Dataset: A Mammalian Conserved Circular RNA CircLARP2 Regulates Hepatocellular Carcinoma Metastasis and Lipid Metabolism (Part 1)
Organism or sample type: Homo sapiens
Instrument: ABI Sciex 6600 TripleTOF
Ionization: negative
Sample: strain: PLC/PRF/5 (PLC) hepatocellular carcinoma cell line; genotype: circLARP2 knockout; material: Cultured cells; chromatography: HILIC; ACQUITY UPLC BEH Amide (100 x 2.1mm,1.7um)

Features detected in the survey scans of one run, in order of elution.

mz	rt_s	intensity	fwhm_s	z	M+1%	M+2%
238.889	456	2.4e3	4	-	-	-
311.980	456	2.0e3	7	-	-	-
654.067	456	1.6e3	5	-	-	-
706.983	456	1.6e3	5	-	-	-
406.014	457	2.5e3	6	-	-	-
176.935	457	2.1e3	5	-	-	-
443.036	457	1.3e3	8	-	-	-
380.998	457	1.2e3	4	-	-	-
133.016	458	4.6e3	3	-	-	-
586.051	458	1.2e3	3	-	-	-
608.083	458	9.5e3	5	-	-	-
530.065	458	5.4e3	8	1	15	-
285.068	458	3.9e3	4	-	-	-
485.077	458	3.1e3	6	-	-	-
949.088	458	1.9e3	3	-	-	-
619.075	458	1.2e3	3	-	-	-
401.011	459	9.2e3	8	1	24	-
647.065	459	5.6e3	5	-	-	-
380.016	459	3.5e3	10	-	-	-
138.980	459	2.6e3	10	-	-	-
495.042	459	2.5e3	7	-	-	-
558.057	459	2.4e3	7	-	-	-
541.054	459	2.3e3	6	-	-	-
333.054	459	1.4e3	6	-	-	-
574.093	459	1.2e3	9	-	-	-
522.044	459	1.2e3	3	-	-	-
421.001	459	1.1e3	4	-	-	-
301.051	459	9.2e3	10	-	-	-
835.276	459	6.2e3	3	1	37	-
313.045	459	6.1e3	11	-	-	-
110.986	459	5.0e3	15	-	-	-
566.121	459	4.0e3	4	-	-	-
472.063	459	3.5e3	9	-	-	-
467.090	459	3.3e3	11	-	-	-
553.047	459	2.9e3	7	-	-	-
291.085	459	2.2e3	5	-	-	-
684.050	459	1.8e3	4	-	-	-
614.095	459	1.8e3	7	-	-	-
115.002	459	1.7e3	8	-	-	-
343.020	459	1.6e3	3	-	-	-
136.964	459	1.5e3	10	-	-	-
248.972	459	1.5e3	9	-	-	-
597.072	459	1.2e3	5	-	-	-
472.010	459	1.0e3	5	-	-	-
548.114	459	1.0e3	3	-	-	-
328.080	459	1.0e3	3	-	-	-
402.080	460	4.1e3	3	-	-	-
472.055	460	3.5e3	5	-	-	-
432.087	460	2.6e3	7	-	-	-
302.051	460	2.2e3	8	-	-	-
132.031	460	1.5e3	3	-	-	-
115.004	460	1.5e3	11	-	-	-
212.962	460	1.4e3	8	-	-	-
248.020	460	1.3e3	3	-	-	-
648.059	460	1.3e3	7	-	-	-
544.079	460	1.0e3	5	-	-	-
273.039	461	3.5e3	8	-	-	-
526.109	461	3.0e3	7	1	24	-
503.123	461	2.8e3	7	1	22	-
260.040	461	2.5e3	3	-	-	-
809.155	461	1.8e3	5	-	-	-
670.091	461	1.7e3	7	-	-	-
554.122	461	7.8e3	5	1	25	11
536.070	461	3.4e3	3	-	-	-
435.047	461	2.2e3	4	-	-	-
382.997	461	1.9e3	5	-	-	-
613.146	461	1.4e3	8	-	-	-
261.055	461	1.1e3	7	-	-	-
446.106	462	7.5e3	4	-	-	-
61.989	462	7.3e3	21	-	-	-
469.055	462	5.8e3	3	-	-	-
243.026	462	5.4e3	3	-	-	-
408.124	462	4.5e3	4	1	22	-
483.083	462	4.4e3	4	-	-	-
497.101	462	4.0e3	6	1	20	16
481.068	462	3.2e3	7	-	-	-
417.009	462	2.8e3	6	-	-	-
296.039	462	2.5e3	7	-	-	-
382.992	462	2.1e3	10	-	-	-
939.107	462	2.0e3	4	1	45	-
183.042	462	1.5e3	10	-	-	-
188.961	462	1.3e3	8	-	-	-
564.216	463	5.6e3	4	-	-	-
469.550	463	1.7e3	7	-	-	-
390.118	463	1.6e3	4	-	-	-
610.060	463	1.4e3	4	-	-	-
652.082	464	5.9e3	5	1	23	-
154.062	464	3.8e3	24	-	-	-
572.112	464	2.1e3	4	-	-	-
199.003	464	1.4e3	10	-	-	-
364.080	464	1.4e3	5	-	-	-
629.134	464	6.6e3	4	1	27	-
133.014	464	4.8e3	11	-	-	-
514.073	464	3.7e3	4	-	-	-
331.039	464	2.6e3	4	1	15	-
195.051	464	2.0e3	9	-	-	-
344.108	464	1.8e3	4	1	28	-
550.199	464	1.6e3	4	-	-	-
327.004	464	1.1e3	7	-	-	-
236.989	464	1.1e3	7	-	-	-
562.046	465	4.7e3	7	-	-	-
355.067	465	2.7e3	5	-	-	-
322.041	465	2.2e3	4	-	-	-
358.123	465	1.8e3	8	-	-	-
146.046	465	1.7e3	12	-	-	-
204.035	465	1.5e3	8	-	-	-
243.030	466	3.9e3	6	-	-	-
580.060	466	3.8e3	6	-	-	-
228.958	466	2.0e3	6	-	-	-
399.007	466	1.6e3	9	-	-	-
573.055	466	1.2e3	5	-	-	-
271.999	467	8.3e3	7	1	9	-
470.045	467	6.7e3	9	-	-	-
566.054	467	4.3e3	6	-	-	-
493.024	467	3.1e3	8	-	-	-
293.043	467	2.8e3	4	-	-	-
246.967	467	2.7e3	7	-	-	-
346.121	467	2.7e3	4	-	-	-
718.099	467	2.7e3	4	1	30	-
150.980	467	2.4e3	10	-	-	-
458.088	467	2.1e3	5	-	-	-
979.116	467	1.4e3	5	-	-	-
300.977	467	1.3e3	6	-	-	-
371.032	467	1.3e3	5	-	-	-
341.005	467	1.3e3	4	-	-	-
441.998	467	1.3e3	6	-	-	-
429.021	467	7.0e3	5	-	-	-
560.077	467	6.6e3	5	1	16	-
489.052	467	4.8e3	5	2	33	-
338.989	467	4.6e3	9	1	8	-
583.056	467	4.2e3	4	1	17	-
532.028	467	1.4e3	7	-	-	-
469.542	467	1.4e3	5	-	-	-
421.075	467	1.2e3	4	-	-	-
660.117	467	1.0e3	4	-	-	-
519.053	468	5.3e3	5	-	-	-
510.101	468	2.4e3	6	-	-	-
254.991	468	1.3e3	3	-	-	-
561.079	468	1.1e3	6	-	-	-
468.030	469	7.6e3	6	1	20	-
425.078	469	6.5e3	6	-	-	-
384.985	469	2.8e3	6	-	-	-
448.005	469	2.1e3	11	-	-	-
406.045	469	2.0e3	7	-	-	-
226.942	470	7.0e3	6	-	-	-
428.021	470	3.6e3	9	-	-	-
156.936	470	3.6e3	6	-	-	-
469.043	470	2.1e3	5	-	-	-
396.993	470	1.5e3	8	-	-	-
128.035	470	1.1e3	13	-	-	-
563.031	470	9.3e3	8	1	22	-
336.973	470	6.6e3	6	-	-	-
491.011	470	4.7e3	6	1	19	-
246.942	470	4.7e3	4	-	-	-
244.952	470	4.6e3	7	1	11	-
438.018	470	1.2e3	4	-	-	-
630.072	470	1.2e3	6	1	35	-
497.000	471	3.9e3	8	1	17	-
629.056	471	3.7e3	5	-	-	-
439.983	471	1.9e3	6	-	-	-
376.913	471	1.7e3	4	-	-	-
589.050	471	1.1e3	8	1	43	41
486.969	471	1.0e3	6	-	-	-
196.977	472	4.6e3	4	-	-	-
566.048	472	4.5e3	6	-	-	-
522.041	472	2.1e3	7	1	25	-
562.064	472	1.6e3	5	-	-	-
394.925	472	1.4e3	6	-	-	-
192.989	472	1.2e3	5	-	-	-
652.088	472	1.1e3	4	-	-	-
940.860	472	1.1e3	4	-	-	-
550.995	472	7.7e3	4	-	-	-
332.109	472	7.3e3	3	-	-	-
352.966	472	6.6e3	7	-	-	-
604.925	472	6.5e3	5	-	-	-
370.933	472	6.2e3	4	-	-	-
626.907	472	3.4e3	4	1	15	-
205.035	472	2.6e3	12	-	-	-
332.922	472	2.6e3	6	-	-	-
504.082	472	2.4e3	6	-	-	-
373.046	472	1.9e3	6	1	18	-
152.987	472	1.3e3	3	-	-	-
998.215	472	1.3e3	3	-	-	-
272.957	472	1.2e3	5	-	-	-
306.078	472	1.2e3	6	-	-	-
132.030	472	1.2e3	3	-	-	-
761.957	472	1.1e3	3	-	-	-
774.077	473	6.1e3	5	-	-	-
330.020	473	4.0e3	9	-	-	-
154.976	473	2.7e3	5	-	-	-
592.028	473	2.5e3	5	-	-	-
796.060	473	2.2e3	5	1	44	-
415.003	473	1.5e3	3	-	-	-
518.915	473	1.3e3	5	-	-	-
509.022	473	1.3e3	10	-	-	-
739.982	473	1.2e3	7	-	-	-
460.966	474	4.8e3	5	-	-	-
247.056	474	4.3e3	4	1	18	-
312.949	474	3.9e3	6	1	12	-
289.033	474	3.9e3	10	-	-	-
615.003	474	2.7e3	6	1	28	-
446.950	474	2.7e3	3	-	-	-
515.013	474	1.8e3	7	-	-	-
457.012	474	1.5e3	8	-	-	-
262.964	474	1.4e3	7	-	-	-
477.960	474	1.1e3	5	-	-	-
445.011	474	3.0e3	11	-	-	-
359.032	474	2.4e3	5	-	-	-
515.077	474	1.6e3	5	-	-	-
390.046	474	1.0e3	3	-	-	-
620.054	475	8.2e3	5	-	-	-
482.958	475	7.4e3	5	-	-	-
308.978	475	7.0e3	10	-	-	-
499.020	475	3.0e3	5	-	-	-
217.002	475	2.8e3	21	-	-	-
294.992	475	2.1e3	9	-	-	-
354.985	475	1.7e3	4	-	-	-
424.979	476	6.6e3	6	-	-	-
499.013	476	2.3e3	8	-	-	-
605.058	476	1.2e3	3	-	-	-
684.997	476	1.2e3	4	-	-	-
535.034	476	8.1e3	7	1	15	-
384.989	476	5.4e3	7	-	-	-
211.000	476	5.3e3	13	-	-	-
566.055	476	4.9e3	6	-	-	-
444.954	476	3.9e3	5	-	-	-
694.966	476	3.3e3	5	-	-	-
462.960	476	2.9e3	6	-	-	-
185.991	476	2.1e3	7	-	-	-
157.123	476	2.0e3	49	-	-	-
486.041	476	2.0e3	9	-	-	-
515.069	476	2.0e3	3	-	-	-
147.032	476	1.7e3	4	-	-	-
830.027	476	1.5e3	5	-	-	-
545.171	476	1.2e3	8	-	-	-
94.980	476	1.0e3	18	-	-	-
850.969	476	1.0e3	4	-	-	-
393.012	476	1.0e3	6	-	-	-
221.064	477	2.9e3	5	-	-	-
828.986	477	1.8e3	3	-	-	-
440.946	477	1.3e3	7	-	-	-
806.997	478	7.4e3	5	1	26	11
370.978	478	3.3e3	9	-	-	-
154.972	478	2.5e3	3	-	-	-
173.107	478	2.5e3	5	-	-	-
371.030	478	1.5e3	7	-	-	-
545.980	478	1.4e3	5	-	-	-
204.035	478	1.1e3	6	-	-	-
804.219	478	1.1e3	6	-	-	-
401.736	478	5.1e3	7	-	-	-
578.004	478	2.6e3	2	-	-	-
500.965	478	1.5e3	5	-	-	-
138.022	478	1.4e3	7	-	-	-
609.088	478	1.4e3	6	-	-	-
389.043	479	7.3e3	6	1	19	-
406.004	479	3.4e3	3	-	-	-
540.062	479	2.5e3	5	-	-	-
141.014	479	2.4e3	5	-	-	-
596.975	479	2.1e3	3	-	-	-
547.000	479	1.8e3	3	-	-	-
459.033	479	1.3e3	6	-	-	-
544.928	479	1.3e3	7	-	-	-
522.949	479	5.0e3	5	-	-	-
640.138	479	2.9e3	2	1	28	-
424.081	479	1.7e3	3	-	-	-
542.929	479	1.5e3	6	-	-	-
375.113	479	1.4e3	3	-	-	-
563.020	479	1.1e3	4	-	-	-
192.022	480	5.4e3	9	-	-	-
319.042	480	5.1e3	7	-	-	-
610.104	480	4.4e3	4	-	-	-
296.986	480	3.2e3	4	-	-	-
540.044	480	2.7e3	4	-	-	-
650.064	480	2.2e3	3	-	-	-
381.984	480	1.6e3	3	-	-	-
652.055	480	3.8e3	5	-	-	-
61.018	480	3.1e3	29	-	-	-
577.203	482	8.4e3	4	-	-	-
394.977	482	2.7e3	3	-	-	-
711.074	482	1.5e3	4	-	-	-
587.015	482	2.3e3	4	-	-	-
368.061	482	1.6e3	6	-	-	-
265.144	482	1.3e3	7	-	-	-
605.043	482	1.3e3	4	-	-	-
418.011	483	1.9e3	5	-	-	-
960.366	483	1.5e3	3	-	-	-
602.003	483	1.2e3	5	-	-	-
626.143	483	1.1e3	6	-	-	-
668.086	483	1.1e3	4	-	-	-
241.057	484	2.4e3	6	-	-	-
363.021	484	2.2e3	5	-	-	-
653.574	484	1.1e3	3	-	-	-
608.080	484	5.8e3	9	-	-	-
683.161	484	4.8e3	4	-	-	-
942.135	484	4.5e3	3	-	-	-
572.147	484	3.0e3	4	-	-	-
198.918	484	2.0e3	13	-	-	-
370.052	484	1.7e3	4	-	-	-
356.993	484	1.7e3	6	-	-	-
866.845	484	1.5e3	2	-	-	-
655.161	484	1.2e3	4	-	-	-
328.052	485	5.2e3	5	-	-	-
330.056	485	3.0e3	8	-	-	-
388.068	485	3.0e3	5	-	-	-
622.069	485	2.5e3	4	-	-	-
723.032	485	2.3e3	3	-	-	-
427.025	486	5.3e3	13	-	-	-
349.051	486	5.0e3	3	-	-	-
254.911	486	4.1e3	12	-	-	-
582.114	486	3.6e3	4	-	-	-
178.883	486	2.8e3	7	-	-	-
314.904	486	2.1e3	7	-	-	-
406.005	486	1.8e3	6	-	-	-
380.018	486	1.6e3	8	-	-	-
464.017	486	1.5e3	4	-	-	-
473.147	486	1.5e3	3	-	-	-
521.963	486	1.4e3	5	-	-	-
78.719	486	1.4e3	19	-	-	-
381.982	486	1.2e3	7	-	-	-
692.016	486	1.2e3	3	-	-	-
611.040	486	1.1e3	4	-	-	-
360.875	486	1.1e3	4	-	-	-
248.971	486	1.0e3	7	-	-	-
296.871	486	1.0e3	5	-	-	-
447.064	486	1.0e3	8	-	-	-
236.903	486	9.3e3	11	-	-	-
158.924	486	5.9e3	7	-	-	-
346.055	486	4.2e3	9	-	-	-
480.975	486	4.2e3	4	-	-	-
243.028	486	3.8e3	8	-	-	-
414.841	486	3.5e3	5	-	-	-
576.028	486	3.4e3	3	-	-	-
174.946	486	3.3e3	13	-	-	-
136.964	486	3.1e3	5	-	-	-
166.973	486	2.6e3	4	-	-	-
562.198	486	1.9e3	3	-	-	-
338.991	486	1.8e3	8	-	-	-
664.111	486	1.2e3	7	-	-	-
958.113	486	1.2e3	4	-	-	-
535.040	486	1.2e3	9	-	-	-
62.964	487	8.4e3	17	-	-	-
238.890	487	4.9e3	5	-	-	-
300.048	487	4.6e3	5	-	-	-
334.879	487	4.3e3	9	-	-	-
424.986	487	2.7e3	4	-	-	-
595.020	487	2.6e3	8	-	-	-
462.100	487	1.3e3	7	-	-	-
79.958	487	1.1e3	4	-	-	-
504.940	488	3.4e3	4	-	-	-
391.118	488	3.2e3	5	1	20	-
80.963	488	1.6e3	14	-	-	-
490.944	488	1.6e3	5	-	-	-
523.051	488	1.2e3	6	-	-	-
618.100	488	1.1e3	5	-	-	-
296.981	488	7.5e3	8	1	10	-
442.013	488	5.6e3	5	1	19	-
461.151	488	3.8e3	3	-	-	-
416.973	488	3.2e3	4	-	-	-
404.126	488	3.1e3	3	-	-	-
173.104	488	2.3e3	20	-	-	-
885.117	488	2.3e3	5	-	-	-
171.006	488	1.7e3	7	-	-	-
522.044	488	1.5e3	6	-	-	-
523.043	488	1.4e3	6	-	-	-
620.020	489	8.7e3	3	-	-	-
742.067	489	3.9e3	4	1	39	-
918.335	489	2.5e3	3	-	-	-
362.084	489	2.5e3	3	-	-	-
358.089	489	2.2e3	4	-	-	-
638.032	489	1.3e3	4	-	-	-
467.097	489	1.3e3	7	-	-	-
433.120	489	1.3e3	3	-	-	-
323.029	490	6.2e3	5	-	-	-
540.050	490	2.8e3	11	1	28	-
497.098	490	2.4e3	7	-	-	-
475.991	490	1.4e3	5	-	-	-
686.041	490	5.9e3	4	-	-	-
424.076	490	2.5e3	7	-	-	-
609.221	490	1.4e3	5	1	36	-
407.096	490	1.0e3	7	-	-	-
324.026	490	1.0e3	13	-	-	-
305.068	491	9.5e3	7	2	26	-
966.271	491	4.7e3	4	1	35	-
378.010	491	3.2e3	3	-	-	-
304.060	491	2.8e3	16	-	-	-
593.133	491	1.7e3	5	-	-	-
767.245	491	1.3e3	4	-	-	-
272.087	492	2.4e3	12	-	-	-
794.202	492	1.8e3	5	-	-	-
484.097	492	1.8e3	5	-	-	-
659.054	492	1.1e3	10	-	-	-
427.075	492	6.9e3	21	-	-	-
561.079	492	2.4e3	11	-	-	-
483.104	492	1.7e3	9	-	-	-
625.158	492	1.2e3	5	-	-	-
535.083	493	5.8e3	3	-	-	-
306.073	493	3.4e3	7	-	-	-
481.978	493	2.7e3	5	-	-	-
533.172	493	1.4e3	5	-	-	-
626.619	493	1.2e3	3	-	-	-
